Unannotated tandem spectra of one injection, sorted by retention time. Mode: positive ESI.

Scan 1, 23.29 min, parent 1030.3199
163.061	5
207.069	4
209.066	2
223.064	8
224.064	2
225.061	3
237.080	100
238.081	41
239.077	44
240.079	6
241.074	3
311.100	5
312.099	3
313.097	3

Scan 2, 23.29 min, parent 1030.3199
237.011	6
238.122	2
239.021	4
282.284	1
374.237	1
757.257	3
758.181	2
759.146	3
775.539	1
776.533	3
967.264	1
979.610	8
980.432	24
981.219	100

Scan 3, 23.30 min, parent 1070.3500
439.854	19
761.654	17
782.357	20
786.744	19
787.465	23
788.568	32
789.603	71
832.896	28
888.527	20
930.858	20
958.693	36
1014.688	100
1038.858	21
1052.896	24

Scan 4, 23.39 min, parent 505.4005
207.163	5
253.210	5
403.474	6
407.392	27
408.258	7
445.232	7
446.374	4
449.283	8
487.399	26
488.305	26
496.876	59
497.482	25
499.507	5
505.393	100

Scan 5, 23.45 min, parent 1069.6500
844.399	2
845.404	3
900.463	7
901.466	18
955.530	2
956.526	26
957.527	100
1012.583	2
1013.591	16
1069.636	3

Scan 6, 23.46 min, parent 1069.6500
956.603	3
957.592	12
1012.944	26
1013.659	100
1014.466	3
1015.598	1

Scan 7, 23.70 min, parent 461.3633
83.072	8
85.091	37
99.055	45
141.106	86
149.059	10
155.102	68
289.081	100
303.082	86
307.156	36
321.163	30
401.228	6
443.273	11
452.836	8
461.360	26

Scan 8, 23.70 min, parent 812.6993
184.074	49
185.077	6
266.283	9
284.296	31
302.303	10
311.295	9
406.345	6
570.050	6
588.133	6
632.635	100
757.258	5
794.348	5
794.689	9
812.699	16

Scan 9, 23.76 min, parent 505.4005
283.010	6
379.422	5
392.826	5
407.463	6
428.292	4
431.308	10
445.222	25
447.169	9
449.461	5
469.454	8
487.477	38
488.321	27
497.079	92
505.406	100

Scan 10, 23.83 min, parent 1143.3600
366.433	43
562.524	38
696.552	62
807.406	50
847.511	32
917.374	28
987.285	46
1000.875	97
1011.019	42
1098.886	71
1107.298	46
1125.646	88
1126.510	47
1130.876	100

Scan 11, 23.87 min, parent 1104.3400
163.047	59
174.837	65
237.081	100
238.077	52
242.840	56
409.341	52
435.361	62
487.218	80
541.271	52
557.600	55
648.385	54
679.929	63
794.489	58
846.192	62

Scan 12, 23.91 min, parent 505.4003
253.041	7
283.099	7
375.114	8
393.281	7
445.334	15
446.453	9
447.304	14
473.398	8
487.447	51
488.382	22
496.162	7
496.890	76
497.519	26
505.400	100

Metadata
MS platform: LTQ Velos ETD
Run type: pooled QC
Method: LC-MS/MS lipidomics, positive mode
Title: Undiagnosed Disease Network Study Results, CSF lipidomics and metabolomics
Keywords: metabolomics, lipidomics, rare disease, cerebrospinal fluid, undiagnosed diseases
